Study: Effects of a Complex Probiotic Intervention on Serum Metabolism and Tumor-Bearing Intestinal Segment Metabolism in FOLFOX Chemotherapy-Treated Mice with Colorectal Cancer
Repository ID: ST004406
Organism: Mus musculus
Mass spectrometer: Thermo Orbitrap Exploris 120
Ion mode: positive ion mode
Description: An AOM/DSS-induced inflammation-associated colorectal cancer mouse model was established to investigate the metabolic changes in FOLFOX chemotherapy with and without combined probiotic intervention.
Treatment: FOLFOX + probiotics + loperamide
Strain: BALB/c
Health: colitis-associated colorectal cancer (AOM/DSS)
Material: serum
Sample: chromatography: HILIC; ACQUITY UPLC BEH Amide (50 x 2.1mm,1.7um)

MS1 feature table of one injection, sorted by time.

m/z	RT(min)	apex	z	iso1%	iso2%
226.180	2.12	7.7e4	-	-	-
280.163	2.12	7.1e4	-	-	-
227.175	2.12	5.3e4	-	-	-
512.371	2.13	7.6e5	-	-	-
258.108	2.13	4.6e5	-	-	-
126.066	2.13	3.8e5	-	-	-
135.092	2.13	2.1e5	-	-	-
536.371	2.13	1.8e5	-	-	-
180.066	2.13	1.6e5	-	-	-
186.112	2.13	1.4e5	-	-	-
140.082	2.13	1.3e5	-	-	-
296.064	2.13	1.2e5	-	-	-
280.090	2.13	9.7e4	-	-	-
202.107	2.13	9.5e4	-	-	-
206.118	2.13	8.9e4	-	-	-
101.107	2.13	8.8e4	-	-	-
179.082	2.13	7.8e4	-	-	-
554.382	2.13	7.3e4	-	-	-
150.055	2.13	6.3e4	-	-	-
95.060	2.13	5.9e4	-	-	-
612.183	2.13	5.4e4	-	-	-
142.098	2.13	5.2e4	-	-	-
578.322	2.14	3.6e5	-	-	-
738.449	2.14	2.6e5	1	32	-
510.320	2.14	2.5e5	-	-	-
382.259	2.14	1.9e5	-	-	-
172.083	2.14	1.6e5	-	-	-
115.050	2.14	1.2e5	-	-	-
88.022	2.14	1.0e5	-	-	-
170.097	2.14	6.4e4	-	-	-
359.125	2.14	6.2e4	-	-	-
172.153	2.14	5.6e4	-	-	-
413.349	2.16	9.1e5	-	-	-
500.278	2.16	6.6e5	-	-	-
279.159	2.16	4.3e5	-	-	-
198.062	2.16	4.0e5	-	-	-
274.201	2.16	2.3e5	-	-	-
760.462	2.16	1.7e5	2	77	-
344.243	2.16	1.1e5	-	-	-
205.086	2.16	1.0e5	-	-	-
216.113	2.16	9.4e4	-	-	-
199.087	2.16	9.3e4	-	-	-
574.291	2.16	5.7e4	-	-	-
160.133	2.17	8.6e5	1	8	-
273.048	2.17	4.3e5	-	-	-
257.074	2.17	2.4e5	-	-	-
508.340	2.17	1.9e5	-	-	-
526.351	2.17	1.8e5	-	-	-
103.050	2.17	5.6e4	-	-	-
360.275	2.18	2.4e6	1	21	-
358.259	2.18	1.6e6	1	22	-
149.019	2.18	4.2e5	-	-	-
333.171	2.18	3.7e5	-	-	-
316.145	2.18	3.2e5	-	-	-
184.028	2.18	3.1e5	-	-	-
202.039	2.18	2.7e5	-	-	-
203.023	2.18	2.5e5	-	-	-
164.993	2.18	2.4e5	-	-	-
225.055	2.18	2.1e5	-	-	-
303.142	2.18	7.5e4	-	-	-
284.186	2.18	6.6e4	-	-	-
96.922	2.18	5.4e4	-	-	-
426.322	2.19	1.0e6	1	26	-
538.351	2.19	7.5e5	1	29	-
373.274	2.19	2.2e5	-	-	-
150.064	2.19	2.1e5	-	-	-
355.263	2.19	2.0e5	-	-	-
550.291	2.19	1.6e5	-	-	-
782.977	2.19	1.2e5	-	-	-
259.115	2.19	1.1e5	-	-	-
372.275	2.19	7.6e4	-	-	-
534.319	2.20	1.1e6	1	27	-
498.319	2.20	5.7e5	-	-	-
139.048	2.20	2.3e5	-	-	-
99.092	2.20	2.2e5	-	-	-
237.133	2.20	5.9e4	-	-	-
536.335	2.22	1.7e6	1	29	-
576.330	2.22	2.2e5	-	-	-
376.143	2.22	2.1e5	-	-	-
344.228	2.22	1.2e5	-	-	-
458.348	2.22	8.9e4	-	-	-
113.046	2.22	8.9e4	-	-	-
146.027	2.23	1.3e6	-	-	-
185.071	2.23	3.3e5	-	-	-
202.098	2.23	2.9e5	-	-	-
180.102	2.23	2.4e5	-	-	-
782.475	2.23	1.3e5	1	42	-
356.243	2.23	1.0e5	-	-	-
804.488	2.23	1.0e5	1	46	-
624.315	2.23	1.0e5	-	-	-
202.180	2.23	6.9e4	-	-	-
205.097	2.24	4.6e5	-	-	-
143.082	2.24	3.0e5	-	-	-
318.210	2.24	2.1e5	-	-	-
255.080	2.24	8.9e4	-	-	-
680.305	2.24	7.1e4	-	-	-
330.228	2.25	7.6e5	1	19	-
130.098	2.25	4.2e5	-	-	-
81.045	2.25	3.4e5	-	-	-
538.387	2.25	2.2e5	-	-	-
557.012	2.25	1.4e5	3	97	-
272.186	2.25	1.3e5	-	-	-
527.661	2.25	1.1e5	3	74	-
512.986	2.25	6.1e4	-	-	-
108.056	2.26	3.1e6	1	6	-
266.075	2.26	2.0e6	1	10	-
282.049	2.26	1.9e6	1	9	7
220.137	2.26	1.8e6	-	-	-
203.110	2.26	5.4e5	-	-	-
97.040	2.26	4.9e5	-	-	-
316.194	2.26	3.7e5	-	-	-
509.160	2.26	3.5e5	-	-	-
131.082	2.26	2.4e5	-	-	-
552.330	2.26	2.3e5	-	-	-
233.129	2.26	1.3e5	-	-	-
357.152	2.26	1.3e5	-	-	-
172.097	2.26	1.1e5	-	-	-
542.339	2.26	1.1e5	3	112	-
430.317	2.26	9.9e4	-	-	-
804.990	2.26	9.0e4	-	-	-
114.128	2.26	8.6e4	-	-	-
512.175	2.26	7.4e4	-	-	-
361.118	2.26	7.2e4	-	-	-
367.026	2.26	7.1e4	-	-	-
508.304	2.26	6.5e4	-	-	-
283.033	2.26	6.0e4	-	-	-
213.123	2.26	5.3e4	-	-	-
194.037	2.28	1.0e6	-	-	-
144.066	2.28	4.8e5	-	-	-
211.063	2.28	4.1e5	-	-	-
196.034	2.28	3.5e5	-	-	-
474.225	2.28	3.4e5	-	-	-
102.066	2.28	2.8e5	-	-	-
267.059	2.28	1.9e5	-	-	-
571.687	2.28	1.4e5	3	68	-
128.107	2.28	1.1e5	-	-	-
126.074	2.28	1.0e5	-	-	-
826.501	2.28	9.8e4	2	65	-
206.118	2.28	9.5e4	-	-	-
204.077	2.28	8.6e4	-	-	-
216.102	2.28	7.0e4	-	-	-
332.243	2.29	2.4e6	-	-	-
402.285	2.29	9.1e5	-	-	-
400.269	2.29	3.3e5	-	-	-
152.071	2.29	2.0e5	-	-	-
586.363	2.29	8.2e4	3	83	-
848.514	2.29	7.9e4	2	61	-
150.078	2.29	6.8e4	-	-	-
175.063	2.30	3.8e5	-	-	-
776.581	2.30	8.9e4	-	-	-
328.212	2.30	6.8e4	-	-	-
359.229	2.31	5.2e5	-	-	-
236.165	2.31	1.5e5	-	-	-
294.170	2.31	1.4e5	-	-	-
285.131	2.31	1.3e5	-	-	-
258.109	2.33	2.9e5	-	-	-
845.675	2.33	1.9e5	-	-	-
398.254	2.33	9.8e4	-	-	-
478.198	2.33	7.7e4	-	-	-
158.118	2.33	6.1e4	-	-	-
70.029	2.34	3.8e5	-	-	-
87.092	2.34	2.8e5	-	-	-
216.077	2.34	1.1e5	-	-	-
254.994	2.34	1.0e5	-	-	-
138.078	2.34	9.2e4	-	-	-
119.064	2.34	9.1e4	-	-	-
148.039	2.34	8.7e4	-	-	-
359.150	2.34	6.9e4	-	-	-
601.038	2.34	6.4e4	3	85	-
88.112	2.34	6.2e4	-	-	-
177.102	2.35	2.0e6	1	11	-
129.102	2.35	4.5e5	-	-	-
87.055	2.35	2.3e5	-	-	-
292.949	2.35	1.7e5	-	-	-
250.038	2.35	1.6e5	-	-	-
276.976	2.35	1.4e5	-	-	-
108.048	2.35	1.1e5	-	-	-
445.184	2.35	1.1e5	-	-	-
308.923	2.35	7.3e4	-	-	-
111.060	2.35	6.3e4	-	-	-
85.076	2.36	6.8e5	-	-	-
258.170	2.36	3.3e5	1	12	-
402.285	2.36	2.2e5	-	-	-
176.082	2.36	2.1e5	-	-	-
448.210	2.36	1.9e5	-	-	-
316.212	2.36	1.7e5	-	-	-
817.644	2.36	1.5e5	-	-	-
139.098	2.36	1.0e5	-	-	-
156.102	2.36	7.8e4	-	-	-
196.094	2.36	7.6e4	-	-	-
174.112	2.36	7.2e4	-	-	-
412.267	2.36	5.4e4	-	-	-
130.098	2.38	5.8e5	-	-	-
260.053	2.38	3.0e5	-	-	-
263.139	2.38	1.6e5	-	-	-
112.087	2.38	1.4e5	-	-	-
120.056	2.38	1.0e5	-	-	-
664.346	2.38	8.4e4	-	-	-
414.231	2.38	5.5e4	-	-	-
280.154	2.39	1.4e6	-	-	-
290.178	2.39	1.7e5	-	-	-
248.103	2.39	1.5e5	-	-	-
123.941	2.39	6.1e4	-	-	-
244.079	2.40	5.0e5	1	9	-
204.087	2.40	2.0e5	-	-	-
789.613	2.40	1.4e5	-	-	-
139.915	2.40	7.6e4	-	-	-
154.061	2.40	7.4e4	-	-	-
186.076	2.40	6.2e4	-	-	-
175.087	2.41	2.2e6	1	11	-
172.063	2.41	1.2e6	-	-	-
191.095	2.41	4.0e5	-	-	-
188.092	2.41	2.9e5	-	-	-
155.060	2.41	2.8e5	-	-	-
210.074	2.41	2.1e5	-	-	-
245.100	2.41	1.8e5	-	-	-
158.154	2.41	1.8e5	-	-	-
172.087	2.41	1.6e5	-	-	-
176.147	2.41	1.5e5	-	-	-
174.068	2.41	1.5e5	-	-	-
146.060	2.41	1.4e5	-	-	-
126.055	2.41	1.3e5	-	-	-
104.992	2.41	1.3e5	-	-	-
156.068	2.41	1.1e5	-	-	-
107.967	2.41	9.2e4	-	-	-
222.097	2.41	8.6e4	-	-	-
171.055	2.41	7.4e4	-	-	-
223.118	2.41	7.2e4	-	-	-
225.207	2.41	6.6e4	-	-	-
187.097	2.41	5.6e4	-	-	-
758.222	2.41	5.4e4	-	-	-
118.065	2.41	5.3e4	-	-	-
227.162	2.41	5.2e4	-	-	-
192.113	2.43	1.9e6	1	12	-
374.254	2.43	6.5e5	1	20	-
388.216	2.43	4.9e5	1	21	-
259.069	2.43	2.1e5	-	-	-
326.146	2.43	2.1e5	-	-	-
224.113	2.43	1.0e5	-	-	-
82.053	2.43	8.9e4	-	-	-
144.113	2.43	6.4e4	-	-	-
146.118	2.44	2.7e5	-	-	-
238.094	2.44	2.3e5	-	-	-
263.176	2.44	1.8e5	-	-	-
345.135	2.44	1.7e5	-	-	-
385.274	2.44	1.4e5	-	-	-
276.049	2.44	1.1e5	-	-	-
495.297	2.44	1.0e5	-	-	-
260.075	2.44	9.6e4	-	-	-
364.854	2.44	9.1e4	-	-	-
246.096	2.44	7.5e4	-	-	-
362.161	2.44	6.2e4	-	-	-
111.050	2.44	6.1e4	-	-	-
603.293	2.45	1.7e6	1	28	-
638.331	2.45	1.3e6	-	-	-
347.150	2.45	1.1e6	1	21	-
643.286	2.45	8.8e5	-	-	-
386.200	2.45	6.9e5	1	22	-
184.073	2.45	4.1e5	-	-	-
263.103	2.45	2.1e5	-	-	-
645.303	2.45	1.6e5	-	-	-
151.087	2.45	1.5e5	-	-	-
288.253	2.45	1.2e5	-	-	-
408.182	2.45	1.0e5	-	-	-
217.107	2.45	6.3e4	-	-	-
160.097	2.45	5.9e4	-	-	-
185.092	2.45	5.6e4	-	-	-
304.212	2.46	3.1e6	-	-	-
83.060	2.46	7.9e5	-	-	-
90.091	2.46	3.7e5	-	-	-
204.123	2.46	3.6e5	-	-	-
341.305	2.46	2.4e5	-	-	-
266.139	2.46	2.0e5	-	-	-
118.123	2.46	1.0e5	-	-	-
153.063	2.46	8.8e4	-	-	-
203.093	2.46	7.6e4	-	-	-
162.055	2.46	5.7e4	-	-	-
206.093	2.46	5.6e4	-	-	-
372.238	2.48	1.3e5	-	-	-
170.129	2.48	1.2e5	-	-	-
144.102	2.48	9.2e4	-	-	-
152.079	2.48	7.0e4	-	-	-
337.274	2.49	6.6e5	-	-	-
597.304	2.49	4.6e5	-	-	-
120.102	2.49	7.9e4	-	-	-
111.051	2.49	6.1e4	-	-	-
311.208	2.49	5.8e4	-	-	-
187.048	2.50	1.4e5	-	-	-
132.102	2.52	3.1e6	1	7	-
300.181	2.52	3.0e5	-	-	-
103.087	2.52	8.0e4	-	-	-
384.184	2.52	7.7e4	-	-	-
112.053	2.52	5.8e4	-	-	-
643.286	2.53	3.0e6	1	31	-
659.258	2.53	1.9e6	-	-	-
361.274	2.53	1.4e6	-	-	-
220.108	2.53	1.3e6	1	12	-
227.086	2.53	1.0e6	-	-	-
243.060	2.53	8.4e5	-	-	-
70.065	2.53	6.4e5	-	-	-
122.081	2.53	4.6e5	-	-	-
645.302	2.53	4.5e5	-	-	-
113.071	2.53	3.8e5	-	-	-
136.062	2.53	2.2e5	-	-	-
72.081	2.53	2.0e5	-	-	-
216.123	2.53	1.5e5	-	-	-
362.200	2.53	1.4e5	-	-	-
74.060	2.53	1.3e5	-	-	-
192.090	2.53	1.2e5	-	-	-
229.155	2.53	1.1e5	-	-	-
146.981	2.53	9.5e4	-	-	-
127.050	2.53	9.4e4	-	-	-
142.086	2.53	9.0e4	-	-	-
115.087	2.53	8.7e4	-	-	-
238.105	2.53	7.9e4	-	-	-
580.356	2.53	7.5e4	-	-	-
198.113	2.53	6.3e4	-	-	-
252.207	2.53	5.4e4	-	-	-
166.108	2.53	5.4e4	-	-	-
268.129	2.53	5.4e4	-	-	-
281.090	2.53	5.4e4	-	-	-
583.325	2.54	2.9e6	-	-	-
360.184	2.54	8.7e5	1	18	-
563.337	2.54	8.6e5	-	-	-
244.154	2.54	5.8e5	-	-	-
110.071	2.54	5.5e5	1	6	-
203.082	2.54	3.6e5	-	-	-
165.066	2.54	3.5e5	-	-	-
89.071	2.54	3.2e5	-	-	-
256.097	2.54	3.1e5	1	25	-
218.092	2.54	2.4e5	-	-	-
163.050	2.54	2.3e5	-	-	-
205.061	2.54	2.2e5	-	-	-
382.166	2.54	1.9e5	-	-	-
193.097	2.54	1.5e5	-	-	-
237.098	2.54	1.5e5	-	-	-
130.050	2.54	1.3e5	-	-	-
315.109	2.54	1.1e5	-	-	-
191.105	2.54	9.3e4	-	-	-
303.113	2.54	9.2e4	-	-	-
106.086	2.54	9.1e4	-	-	-
282.145	2.54	8.9e4	-	-	-
141.139	2.54	8.1e4	-	-	-
207.077	2.54	7.9e4	-	-	-
155.129	2.54	7.8e4	-	-	-
168.077	2.54	7.0e4	-	-	-
121.065	2.54	6.7e4	-	-	-
181.109	2.54	6.5e4	-	-	-
211.108	2.54	6.3e4	-	-	-
124.051	2.54	5.9e4	-	-	-
254.079	2.54	5.7e4	-	-	-
184.108	2.54	5.4e4	-	-	-
138.091	2.54	5.3e4	-	-	-
127.098	2.55	6.8e5	1	6	-
74.071	2.55	6.6e5	-	-	-
129.066	2.55	4.7e5	-	-	-
599.318	2.55	4.2e5	-	-	-
217.097	2.55	2.7e5	-	-	-
238.165	2.55	1.9e5	-	-	-
98.071	2.55	1.8e5	-	-	-
144.982	2.55	1.6e5	-	-	-
246.134	2.55	1.4e5	-	-	-
84.081	2.55	1.3e5	-	-	-
139.062	2.55	9.9e4	-	-	-
105.066	2.55	7.9e4	-	-	-
117.102	2.55	5.2e4	-	-	-
140.002	2.56	1.7e6	-	-	-
158.118	2.56	1.4e6	-	-	-
192.102	2.56	7.7e5	-	-	-
89.035	2.56	5.4e5	-	-	-
614.330	2.56	4.3e5	-	-	-
284.099	2.56	3.4e5	-	-	-
107.049	2.56	2.9e5	-	-	-
231.091	2.56	2.6e5	-	-	-
102.091	2.56	2.0e5	-	-	-
194.139	2.56	1.9e5	-	-	-
112.062	2.56	1.7e5	-	-	-
152.057	2.56	1.6e5	-	-	-
172.097	2.56	1.3e5	-	-	-
156.077	2.56	1.2e5	-	-	-
657.241	2.56	1.0e5	-	-	-
189.160	2.56	6.7e4	-	-	-
234.087	2.56	6.5e4	-	-	-
326.195	2.56	6.1e4	-	-	-
200.128	2.56	5.3e4	-	-	-
345.087	2.58	2.0e6	1	20	-
322.055	2.58	1.9e6	1	10	5
597.304	2.58	1.8e6	1	30	-
191.081	2.58	7.1e5	-	-	-
619.286	2.58	6.7e5	-	-	-
306.081	2.58	6.1e5	-	-	-
175.119	2.58	6.0e5	-	-	-
103.054	2.58	5.2e5	-	-	-
307.044	2.58	4.7e5	-	-	-
149.060	2.58	3.1e5	-	-	-
260.053	2.58	2.7e5	-	-	-
304.044	2.58	2.5e5	-	-	-
131.049	2.58	2.1e5	-	-	-
375.099	2.58	2.0e5	-	-	-
85.029	2.58	1.9e5	-	-	-
